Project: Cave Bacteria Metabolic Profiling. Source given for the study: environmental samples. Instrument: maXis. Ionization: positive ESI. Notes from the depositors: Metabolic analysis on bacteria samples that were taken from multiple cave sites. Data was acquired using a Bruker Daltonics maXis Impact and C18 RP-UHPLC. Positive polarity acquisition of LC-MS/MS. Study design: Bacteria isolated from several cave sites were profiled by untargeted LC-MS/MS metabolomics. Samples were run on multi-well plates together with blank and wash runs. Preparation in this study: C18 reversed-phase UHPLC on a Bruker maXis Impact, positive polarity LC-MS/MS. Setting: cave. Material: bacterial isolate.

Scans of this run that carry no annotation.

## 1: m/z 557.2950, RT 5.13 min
strong (>30%): 263.1380 280.1439 360.1915
medium (5-30%): 93.0683 99.0644 116.0687 120.0804 147.0815 166.0591 167.0557 170.1182 179.0191 184.0783 185.0648 195.0502 212.0804 213.0704 235.1220 259.0994 264.1165 264.1427 265.1455 268.0966 281.1431 295.1624 296.1676 301.0769 304.1428 308.1359 310.1450 314.6596 361.1950 368.1838 378.1325 381.0331 443.0918

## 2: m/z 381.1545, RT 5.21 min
strong (>30%): 105.0332
medium (5-30%): 97.9949 106.0346 110.0705 115.9560 118.0372 120.0842 129.1008 130.0664 136.9283 146.0354 156.0791 159.0357 175.1177 181.1029 185.0774 185.1234 198.8566 219.1729 222.0702 230.1069 231.1253 232.1360 239.1094 240.0723 243.1002 244.1596 247.9268 250.0732 266.1311 269.1588 269.9386 323.1303 324.1691 339.1809 381.1570

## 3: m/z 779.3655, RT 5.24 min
strong (>30%): 280.1434 308.1370
medium (5-30%): 183.1465 226.1161 281.1472 308.1965 309.1413 310.1473 355.1587 455.2149 472.2395
weak (<5%): 84.0475 117.0739 130.0574 133.0669 224.0802 229.1129 229.1550 230.1149 241.0714 242.0909 245.0723 276.9496 331.0628 357.1776 360.1861 382.2057 383.2384 442.2301 473.2423 505.0389 573.2394 622.0406 637.7262 682.3064 707.8954

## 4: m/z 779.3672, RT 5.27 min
strong (>30%): 280.1434 308.1389
medium (5-30%): 226.1196 227.1230 281.1501 282.1436 309.1424 326.2068 355.1606 375.1701 472.2401
weak (<5%): 82.0639 102.0602 116.0716 198.1219 210.1664 229.1160 230.1147 231.1151 244.1645 245.1656 265.1139 280.1914 310.1447 358.2171 360.1931 405.1133 473.2431 475.1519 496.7644 515.2437 553.1607 635.3224 690.4042 696.3870 777.4197

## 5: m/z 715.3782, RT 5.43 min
strong (>30%): 644.1573 645.1616 646.1559 657.1624
medium (5-30%): 99.0861 187.1057 211.1234 229.1367 263.1385 279.1687 308.1027 310.1900 311.1914 338.1896 360.1879 361.1926 582.0825 585.1401 586.1564 611.1584 626.1413 627.1561 639.1534 640.1639 641.1507 644.2261 646.2402 647.1506 658.1705 659.1588 681.1567 683.1710 697.3591 699.1696 699.3696 701.1613

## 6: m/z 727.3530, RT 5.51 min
strong (>30%): 183.1481 211.1425 326.2064 374.1595 375.1616 402.1532
medium (5-30%): 229.1525 230.1491 244.1311 261.0793 307.0796 376.1591 403.1555 499.2062 506.2502
weak (<5%): 84.0803 116.0715 126.0491 155.0824 174.0618 211.8092 217.1236 226.1290 279.0828 289.0776 327.1682 329.2280 360.1890 414.8571 430.2403 500.2130 546.0428 546.5771 613.3012 671.3312 713.3904

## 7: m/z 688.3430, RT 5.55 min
strong (>30%): 183.1486 211.1429 335.1489 363.1437
medium (5-30%): 116.0695 184.1510 212.1469 229.1541 250.0617 268.0706 269.0717 326.2065 336.1512 364.1475 460.1970 461.1973
weak (<5%): 251.0693 279.0891 327.2104 573.2792

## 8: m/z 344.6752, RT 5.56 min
strong (>30%): 105.0329 250.0603 268.0717 335.1494
medium (5-30%): 116.0715 146.0365 155.0602 167.0616 168.0592 169.0735 185.0704 195.0545 222.0644 240.1291 250.0975 251.0636 252.1018 263.1466 267.0871 269.0757 294.0965 336.1513 337.1530
weak (<5%): 56.0401 81.0443 106.0368 135.0879 184.1107 206.1144 207.1316 249.0757 249.1407 267.1634 293.0986 307.1604 336.2187

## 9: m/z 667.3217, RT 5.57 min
strong (>30%): 264.1120 292.1070 360.1920
medium (5-30%): 110.0726 156.0767 159.0634 169.1329 185.0714 188.0396 229.0529 229.1526 230.1221 238.0810 257.1163 263.1378 265.1156 266.1107 292.1667 293.1111 294.1189 312.1366 367.1814 382.9913 385.0402 414.3797 453.0384 464.1867 473.0552 491.7885 534.2537 540.0031 567.1830 586.8113 588.0012 622.0238 623.0284

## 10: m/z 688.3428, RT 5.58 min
strong (>30%): 183.1484 211.1434 268.0714 335.1486 363.1437
medium (5-30%): 116.0703 184.1521 212.1463 229.1547 250.0601 269.0758 326.2057 327.2077 336.1520 364.1478 460.1960 461.1999 573.2867
weak (<5%): 251.0610 267.0866 365.1465

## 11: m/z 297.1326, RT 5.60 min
strong (>30%): 105.0703 133.0648 134.0692
medium (5-30%): 67.9460 91.0581 97.0704 103.0567 106.0767 108.0889 110.0652 112.9914 114.1332 123.0828 133.1013 141.0008 144.0502 148.1127 153.0864 155.0840 157.0965 163.0391 166.0656 168.1211 169.1013 171.1085 175.1257 181.1612 189.0444 197.1868 214.0631 215.0881 223.1113 226.0753 238.0504 248.9995 250.0420

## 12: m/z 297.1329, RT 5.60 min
strong (>30%): 133.0645
medium (5-30%): 81.0676 84.0821 103.0550 105.0681 107.0857 110.0714 111.0957 114.0949 121.0978 123.0831 123.1140 124.1107 127.0084 129.0822 132.0485 133.0384 134.0673 137.0750 145.0443 159.0007 185.0505 191.9962 196.1275 207.0000 210.1060 213.1248 215.0181 226.1130 229.1100 233.1903 250.1174 254.1399 268.0902 269.1392 281.8538

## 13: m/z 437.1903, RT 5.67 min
strong (>30%): 437.1909
medium (5-30%): 102.0542 109.1017 110.0693 118.0869 131.0750 133.0690 135.0854 136.0782 160.0149 161.1005 166.1270 166.9222 171.0409 182.9931 186.0699 189.1096 194.0674 195.1628 216.1300 227.0656 229.0242 230.1281 233.0502 271.1026 279.1605 299.0510 303.1180 307.0977 315.0334 319.1012 328.1609 331.0843 379.1342 404.3056 407.1323

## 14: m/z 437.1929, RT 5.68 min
strong (>30%): 437.1918
medium (5-30%): 84.0803 98.0618 100.0759 110.0734 111.1229 117.0674 120.0813 123.1183 129.0988 141.0928 142.9453 144.0453 147.1176 157.0591 167.0275 176.0422 188.9155 207.1029 217.1598 222.1681 236.0793 236.1028 244.1614 246.1603 251.1558 261.0997 298.2025 303.1224 305.6664 321.1238 360.9008 363.0905 366.1384 414.0600 431.2388

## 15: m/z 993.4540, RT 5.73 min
strong (>30%): 120.0794 222.0870 280.1611 402.1755 487.2653 515.2612 598.2986 711.3783
medium (5-30%): 86.0993 169.1325 170.1374 194.0883 197.1279 221.1296 230.1159 238.1174 239.1209 249.1237 319.1315 351.2030 356.1932 397.7064 398.7068 403.1813 516.2639 531.2932 531.7881 599.2933 605.3109 794.4149 796.4566 834.3327 835.3320 835.8621 948.4819 949.5011

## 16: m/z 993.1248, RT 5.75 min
strong (>30%): 238.1192 280.1633 402.1764 515.2596 598.2985 599.2953 834.3395 948.4891
medium (5-30%): 86.1072 120.0791 127.0882 155.0839 169.1307 197.1267 230.1097 285.1572 300.1566 356.1942 398.2194 433.2208 434.2370 453.1870 475.2593 487.2614 516.2592 517.2493 531.7830 604.7948 711.3804 712.3723 794.4139 795.4485 821.8484 835.3503 836.3527 866.4361

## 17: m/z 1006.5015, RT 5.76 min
strong (>30%): 168.0648 204.0860 366.1393
medium (5-30%): 126.0552 138.0554 144.0656 186.0752 205.0897 367.1418
weak (<5%): 222.0875 387.2698

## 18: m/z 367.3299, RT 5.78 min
strong (>30%): 181.0800 183.1882 367.3295
medium (5-30%): 90.9860 99.0841 101.0686 107.0853 124.0376 144.0692 154.9488 165.0756 166.1603 184.1862 185.1234 185.9736 189.1232 199.0193 209.0786 210.0800 215.0797 219.0092 222.1029 227.0763 227.9291 234.1287 243.0724 251.0896 253.1317 255.1248 269.2369 289.9908 299.1782 307.1208 327.2510 329.2029 365.2299

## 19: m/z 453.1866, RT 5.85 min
strong (>30%): 453.1868
medium (5-30%): 87.0534 110.0734 116.0742 119.0848 123.1007 124.9869 129.1038 130.0674 155.8905 167.0619 184.1106 185.0643 185.0883 186.1228 210.1347 213.0608 220.9993 224.0266 239.0111 244.0962 251.0959 263.1111 263.9339 277.1018 283.1342 314.1286 331.2148 338.1238 341.2308 349.1520 370.2577 382.1436 404.6693 450.2122 451.1494

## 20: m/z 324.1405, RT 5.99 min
strong (>30%): 167.0599 185.0702 213.0664 280.1436
medium (5-30%): 140.0468 168.0651 186.0716 194.0700 195.0571 212.0802 214.0675 224.0818 262.1318 263.1367 281.1442
weak (<5%): 109.0746 121.1020 123.0544 123.1138 137.0610 155.1023 167.0955 169.0779 171.0305 181.0762 193.1078 213.1132 221.1017 225.0782 230.1583 246.0848 259.1859 277.1483 280.2044

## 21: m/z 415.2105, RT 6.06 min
strong (>30%): 119.0850 133.0659
medium (5-30%): 84.0784 91.0536 94.1086 103.0571 104.0600 105.0715 107.0856 108.1094 110.0734 116.0677 117.0652 120.0890 126.0915 129.1002 130.0664 132.1010 134.0693 135.0807 146.0634 161.0979 166.9195 169.0320 182.0825 195.0099 197.0248 242.9731 257.0205 264.1372 273.0500 281.1399 311.1222 360.1684 373.9500 413.2715

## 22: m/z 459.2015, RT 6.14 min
strong (>30%): 185.0693 266.1277
medium (5-30%): 110.0716 119.0898 129.1003 130.0619 167.0639 186.0756 195.0547 196.0579 213.0674 248.1182 249.1242 264.9036 267.1320 267.1629 294.1242 341.2268 379.2194
weak (<5%): 62.9852 118.0848 135.0346 140.0465 172.1188 180.1059 213.1218 214.0683 233.0896 261.2315 277.1581 288.1153 303.0775 311.2943 314.1415 342.2116 453.9992

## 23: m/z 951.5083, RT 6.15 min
strong (>30%): 169.1328 197.1262 286.1740
medium (5-30%): 86.0935 115.0865 142.1029 168.1365 175.0651 178.0550 189.1219 214.1794 229.1269 229.1506 240.1342 242.0972 277.1085 282.2243 288.1895 310.2123 328.2190 331.1786 337.1016 355.1913 357.2088 373.1627 423.1740 439.2007 562.6003 571.2615 593.2861 615.1306 669.4341 693.2590 701.9216 732.7178 898.4742

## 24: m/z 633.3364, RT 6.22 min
strong (>30%): 280.1436 308.1382
medium (5-30%): 183.1490 211.1408 229.1531 281.1476 309.1401 326.2070
weak (<5%): 116.0742 185.0700 195.0561 214.0674 280.7236

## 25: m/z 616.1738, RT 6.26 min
strong (>30%): 557.1654 616.1750
medium (5-30%): 184.1080 203.1515 215.0793 230.1161 244.1273 255.1789 265.1787 267.9372 303.1937 320.0740 333.1313 338.1605 340.0786 340.1189 353.7076 354.9404 371.1725 388.8251 407.1809 424.2416 431.3421 452.0405 467.1293 475.9823 477.9891 482.4048 498.1542 499.3147 517.9411 558.0142 558.1721 575.2450 581.2581 598.3176

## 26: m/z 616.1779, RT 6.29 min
strong (>30%): 557.1585 616.1768
medium (5-30%): 102.0563 104.0519 119.0567 138.0589 159.0910 162.0126 169.1413 212.0727 215.1260 222.0585 245.1253 253.0780 261.0581 322.0080 328.7163 357.1234 378.1171 387.1451 412.2057 446.9035 454.5371 477.9866 488.2025 495.1356 506.9217 516.7069 535.2512 535.4168 539.9964 551.6686 554.2441 557.2702 558.1666 614.1737

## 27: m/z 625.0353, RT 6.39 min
strong (>30%): 622.0289 623.0312
medium (5-30%): 475.9915 477.9874 540.0047 558.0159
weak (<5%): 393.9698 455.9865 541.0057

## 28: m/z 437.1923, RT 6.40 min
strong (>30%): 437.1909
medium (5-30%): 110.0762 116.0696 121.0845 129.1026 150.1006 152.1189 167.0623 169.0451 176.8133 179.1043 183.1518 185.0451 189.0112 189.1260 192.9062 199.0362 207.9937 209.0442 217.1395 225.0520 231.1213 245.0475 278.0789 280.1483 303.1173 319.1004 320.2021 326.2020 339.9504 358.1509 385.0949 393.1408 393.1802 408.1880 415.0316

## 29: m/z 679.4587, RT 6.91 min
strong (>30%): 679.4578
weak (<5%): 116.0653 117.0954 135.0254 179.0990 189.0276 221.1294 243.0911 244.1335 249.1344 251.1244 252.1477 277.0159 284.1243 296.1159 310.1206 317.2106 325.2083 329.2174 332.0402 337.1134 338.0399 348.2391 353.2087 359.2225 365.1323 374.1118 385.1104 410.1944 427.1046 429.9974 431.1110 442.2722 457.1576 487.2368 503.0757

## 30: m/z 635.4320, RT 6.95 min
strong (>30%): 635.4325
medium (5-30%): 112.0847 147.1177 158.9832 174.0724 188.1078 217.1365 220.8576 266.8874 276.2093 297.2389 299.1165 300.8102 310.1486 311.2067 312.1436 317.0549 321.2290 324.1302 324.2233 326.2020 331.2330 336.1677 361.2655 365.1370 366.1403 401.2420 415.6635 442.7698 443.1631 462.6550 487.2496 488.7122 491.2157 499.8174 519.6073

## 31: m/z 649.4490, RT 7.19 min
strong (>30%): 649.4500
medium (5-30%): 327.2248 371.2229
weak (<5%): 121.0736 125.1559 161.0879 162.9121 172.1007 173.1322 201.1112 211.1475 256.7181 273.2277 283.2572 286.7876 293.2122 308.9735 310.1836 343.2290 345.2447 379.2041 383.1237 385.1782 392.2033 398.1463 402.6608 441.0692 455.1861 461.2751 465.1253 480.3421 504.2579 595.0792 613.6134 622.0473 647.4263

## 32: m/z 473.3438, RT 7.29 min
strong (>30%): 473.3426
medium (5-30%): 101.1227 173.1296
weak (<5%): 84.9630 95.0869 110.0673 122.0576 122.9574 135.1201 139.9148 140.0654 145.1018 160.9341 173.0982 174.1432 181.1638 211.1099 220.1256 220.9373 254.1702 264.2280 277.2211 284.1310 305.1663 316.9168 324.2591 354.0236 354.3790 357.2264 358.1346 370.9428 394.9835 410.0374 411.1410 415.1732 435.6961

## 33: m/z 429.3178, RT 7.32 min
strong (>30%): 429.3178
medium (5-30%): 123.1162 124.0398 133.9719 136.0413 138.0751 227.0627 229.9925 261.0806 325.3230 337.1779 358.2286 377.1592
weak (<5%): 110.0610 125.0670 133.1037 136.0900 147.1249 153.1011 167.1149 184.1350 185.0100 187.1058 203.1119 205.1626 208.9407 211.1415 274.0760 280.1645 285.1673 301.1344 321.8439 325.2083 336.1805 340.2143 427.2484

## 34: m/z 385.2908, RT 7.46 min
strong (>30%): 385.2921
medium (5-30%): 126.0583 135.9231 158.1021 159.0709 181.0942 187.1031 189.1670 193.8764 194.9989 213.0232 217.1189 220.1108 224.0862 225.0662 227.1451 244.1366 251.0046 254.0972 255.1248 274.1977 277.1647 292.7902 299.2015 308.2191 324.3250 327.2284 328.2431 338.2043 343.2230 346.2351 361.0293 367.2347 369.1456 383.0146 383.2597

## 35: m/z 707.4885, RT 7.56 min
strong (>30%): 707.4873
medium (5-30%): 247.2023 258.1085 279.1871 285.0330 295.1555 302.8096 321.2334 326.1876 327.2260 344.2296 367.1623 375.1890 376.2486 405.3094 415.2866 437.1910 601.2874 622.0262 639.3585
weak (<5%): 133.0857 198.8511 222.1148 248.2065 267.0172 291.0887 379.2891 386.1956 393.3102 418.1879 455.9921 539.0887 550.1569 596.3889 596.9521 609.3221

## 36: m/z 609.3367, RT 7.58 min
strong (>30%): 609.3378
medium (5-30%): 327.2274 328.2317
weak (<5%): 107.0539 107.0683 133.0944 149.0188 177.1358 184.1322 207.1315 233.0775 236.1159 256.7816 275.0442 281.1167 281.2000 282.1208 284.2750 290.1974 302.1458 305.2565 309.2040 310.2010 313.2157 321.2339 327.2726 329.2298 341.2708 343.1940 343.2198 349.2329 349.8730 373.2087 405.1573 423.1044 605.2123

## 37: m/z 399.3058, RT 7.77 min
strong (>30%): 399.3053
medium (5-30%): 84.0804 105.0397 109.1080 115.9560 115.9629 119.9579 128.9649 130.0620 131.9755 133.9690 148.9582 149.0965 159.0860 167.1201 169.0658 170.1116 189.1370 199.1120 230.9794 254.9377 256.2565 257.1865 279.1906 282.8159 299.2059 302.0389 309.1797 309.2287 316.9854 324.1590 353.2014 361.2108 393.9650 394.9599 395.9718

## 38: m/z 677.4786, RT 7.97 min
strong (>30%): 351.2497 677.4771
medium (5-30%): 93.0683 133.0990 162.9031 177.0433 177.1120 181.9540 191.0389 210.8847 222.1474 233.1231 261.9678 271.2303 280.1611 301.1309 305.2472 307.1836 314.1134 314.1697 327.2324 329.2365 346.2241 347.2568 347.2864 349.2425 350.2524 352.2546 353.2512 365.1335 370.2134 372.2000 411.9757 507.1902 556.3176 675.4548

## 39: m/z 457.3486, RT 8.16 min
strong (>30%): 457.3484
medium (5-30%): 97.1017 132.0418 153.0889 157.0866 158.0597 176.0713 186.0497 199.1063 207.0744 219.1093 226.0724 228.1873 231.0065 241.0500 243.3019 247.0555 251.0677 261.2509 284.7244 293.2020 304.1429 317.1080 337.2072 347.1865 357.1647 357.2061 360.1877 372.9785 387.2198 395.1732 395.2048 411.2378 414.9870 419.2537 438.9968

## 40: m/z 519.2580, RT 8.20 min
strong (>30%): 251.0503 307.1093 363.1709 519.2587
medium (5-30%): 103.0548 163.1481 211.9978 213.1104 222.1386 244.1398 250.1175 252.0483 269.0529 271.1551 294.0638 295.2068 307.1663 319.1537 327.2318 351.1162 351.2481 352.2494 356.7817 364.1733 365.1757 382.1866 387.2942 388.8566 395.3313 410.1220 412.3350 419.2213 445.3124 476.3252 517.3506 517.3896
